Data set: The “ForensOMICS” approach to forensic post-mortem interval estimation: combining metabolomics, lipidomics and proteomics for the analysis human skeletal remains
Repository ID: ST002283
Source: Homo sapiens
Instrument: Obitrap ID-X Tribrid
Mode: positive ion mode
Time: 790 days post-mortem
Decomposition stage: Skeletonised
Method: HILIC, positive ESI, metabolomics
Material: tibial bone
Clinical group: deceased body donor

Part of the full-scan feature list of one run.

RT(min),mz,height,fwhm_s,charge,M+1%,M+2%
7.33,385.172,6.7e4,5,-,-,-
7.33,285.155,6.7e4,5,-,-,-
7.33,568.399,6.6e4,5,-,-,-
7.33,518.232,6.4e4,6,-,-,-
7.33,722.503,6.4e4,7,-,-,-
7.33,644.408,6.4e4,2,-,-,-
7.33,832.634,6.3e4,4,-,-,-
7.35,603.161,8.7e4,5,1,32,-
7.36,141.077,2.1e5,4,-,-,-
7.36,424.219,9.4e4,7,-,-,-
7.36,441.209,9.1e4,5,-,-,-
7.36,173.103,8.6e4,20,-,-,-
7.37,885.448,8.0e4,4,1,51,-
7.38,443.224,1.1e5,7,-,-,-
7.38,313.150,1.1e5,8,-,-,-
7.40,295.176,1.3e5,4,-,-,-
7.40,115.086,1.1e5,6,-,-,-
7.41,366.202,1.4e5,6,1,29,-
7.41,341.193,6.5e4,3,-,-,-
7.42,476.213,1.5e5,4,1,24,-
7.42,615.345,1.5e5,4,1,23,-
7.42,570.287,1.4e5,7,1,41,-
7.42,154.097,1.4e5,6,-,-,-
7.42,173.459,1.4e5,6,-,-,-
7.42,548.392,1.2e5,3,-,-,-
7.42,453.216,8.7e4,3,-,-,-
7.42,725.382,8.5e4,4,-,-,-
7.42,752.392,8.1e4,4,1,44,-
7.42,384.188,7.6e4,5,-,-,-
7.44,229.165,1.2e5,4,-,-,-
7.45,385.245,2.6e5,4,1,22,-
7.46,387.260,2.4e5,4,-,-,-
7.46,372.259,7.8e4,8,-,-,-
7.46,681.356,7.1e4,6,-,-,-
7.46,651.345,7.0e4,9,-,-,-
7.49,582.291,1.6e5,5,1,30,-
7.49,143.118,1.5e5,5,-,-,-
7.49,270.192,1.5e5,4,-,-,-
7.49,483.256,1.1e5,5,-,-,-
7.49,147.089,9.5e4,5,-,-,-
7.49,510.237,7.7e4,4,-,-,-
7.49,299.207,6.7e4,4,-,-,-
7.50,123.055,2.6e5,5,-,-,-
7.50,128.082,1.4e5,5,-,-,-
7.50,496.251,8.1e4,5,-,-,-
7.50,491.224,8.0e4,6,-,-,-
7.50,626.324,7.7e4,4,-,-,-
7.50,371.204,7.1e4,5,-,-,-
7.50,339.166,7.0e4,12,-,-,-
7.50,287.135,6.8e4,4,-,-,-
7.53,173.458,2.5e5,3,-,-,-
7.54,274.150,1.8e5,5,-,-,-
7.55,373.245,1.1e5,5,-,-,-
7.55,442.229,8.6e4,5,-,-,-
7.55,469.240,6.4e4,7,-,-,-
7.57,735.295,2.5e5,5,1,38,12
7.58,758.370,2.1e5,4,1,33,-
7.58,285.192,1.3e5,5,-,-,-
7.58,463.255,1.1e5,6,-,-,-
7.58,160.108,9.5e4,5,-,-,-
7.58,458.226,7.3e4,11,-,-,-
7.59,766.224,1.2e5,4,1,37,-
7.62,303.883,3.0e5,18,-,-,-
7.62,164.128,2.6e5,5,-,-,-
7.62,363.214,8.2e4,4,-,-,-
7.64,193.097,9.8e4,4,-,-,-
7.64,145.133,6.6e4,5,-,-,-
7.64,703.340,6.3e4,5,1,69,-
7.66,306.892,1.2e5,18,-,-,-
7.67,662.313,9.6e4,6,1,39,-
7.68,284.171,2.2e5,4,-,-,-
7.68,248.149,9.9e4,6,-,-,-
7.68,336.191,8.2e4,5,-,-,-
7.68,541.273,8.2e4,5,-,-,-
7.68,498.219,6.9e4,5,-,-,-
7.69,295.140,1.1e5,5,-,-,-
7.69,290.086,9.1e4,5,-,-,-
7.69,268.104,8.8e4,5,-,-,-
7.72,726.021,3.4e5,2,-,-,-
7.72,367.161,3.1e5,5,1,27,-
7.72,603.161,3.0e5,5,1,28,-
7.72,315.213,2.0e5,4,-,-,-
7.72,296.123,1.8e5,5,-,-,-
7.72,755.530,1.3e5,4,-,-,-
7.72,475.218,1.3e5,4,-,-,-
7.72,734.019,1.3e5,2,-,-,-
7.72,194.117,1.2e5,40,-,-,-
7.72,552.350,1.2e5,2,-,-,-
7.72,753.971,1.1e5,4,-,-,-
7.72,731.959,1.1e5,2,-,-,-
7.72,690.493,1.0e5,2,-,-,-
7.72,416.285,1.0e5,5,-,-,-
7.72,329.229,9.7e4,4,-,-,-
7.72,712.507,9.6e4,5,-,-,-
7.72,858.099,9.5e4,4,-,-,-
7.72,393.210,9.4e4,2,-,-,-
7.72,800.058,8.8e4,3,-,-,-
7.72,328.232,8.7e4,15,-,-,-
7.72,336.135,8.1e4,6,-,-,-
7.72,523.335,8.0e4,6,-,-,-
